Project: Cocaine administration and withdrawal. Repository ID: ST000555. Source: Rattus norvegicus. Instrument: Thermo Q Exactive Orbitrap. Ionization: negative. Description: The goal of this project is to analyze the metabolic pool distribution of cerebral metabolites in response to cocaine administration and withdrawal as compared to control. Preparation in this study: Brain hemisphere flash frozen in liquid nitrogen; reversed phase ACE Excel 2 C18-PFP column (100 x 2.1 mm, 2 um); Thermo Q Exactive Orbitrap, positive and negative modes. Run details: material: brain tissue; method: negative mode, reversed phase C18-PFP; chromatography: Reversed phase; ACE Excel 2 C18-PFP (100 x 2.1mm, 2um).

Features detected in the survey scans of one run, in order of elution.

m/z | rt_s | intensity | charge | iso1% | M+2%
538.6 | 353 | 7.4e3 | - | - | -
978.2 | 353 | 6.8e3 | - | - | -
406.6 | 353 | 6.6e3 | - | - | -
678.6 | 353 | 6.6e3 | - | - | -
429.0 | 353 | 6.5e3 | - | - | -
783.4 | 353 | 6.1e3 | - | - | -
643.7 | 353 | 5.8e3 | - | - | -
868.6 | 353 | 5.8e3 | - | - | -
400.3 | 354 | 2.5e4 | - | - | -
685.2 | 354 | 1.8e4 | - | - | -
878.2 | 354 | 1.7e4 | 1 | 60 | -
888.1 | 354 | 1.5e4 | - | - | -
228.8 | 354 | 1.4e4 | - | - | -
960.1 | 354 | 1.2e4 | - | - | -
836.0 | 354 | 1.2e4 | - | - | -
973.3 | 354 | 8.8e3 | - | - | -
752.7 | 354 | 8.5e3 | - | - | -
625.1 | 354 | 7.6e3 | - | - | -
867.0 | 354 | 7.2e3 | - | - | -
626.0 | 354 | 6.9e3 | - | - | -
631.5 | 354 | 3.4e4 | - | - | -
357.1 | 354 | 2.9e4 | - | - | -
633.8 | 354 | 2.9e4 | - | - | -
904.3 | 354 | 2.6e4 | - | - | -
354.9 | 354 | 1.7e4 | - | - | -
883.3 | 354 | 1.3e4 | - | - | -
373.2 | 354 | 1.2e4 | - | - | -
910.4 | 354 | 1.2e4 | - | - | -
865.1 | 354 | 1.1e4 | - | - | -
866.4 | 354 | 8.6e3 | - | - | -
623.7 | 354 | 7.8e3 | - | - | -
953.2 | 354 | 7.1e3 | - | - | -
990.6 | 354 | 7.0e3 | - | - | -
878.4 | 355 | 2.1e4 | - | - | -
955.0 | 355 | 1.8e4 | - | - | -
909.3 | 355 | 1.2e4 | - | - | -
466.3 | 355 | 1.1e4 | - | - | -
899.2 | 355 | 9.8e3 | - | - | -
670.5 | 355 | 8.9e3 | - | - | -
604.8 | 355 | 7.7e3 | - | - | -
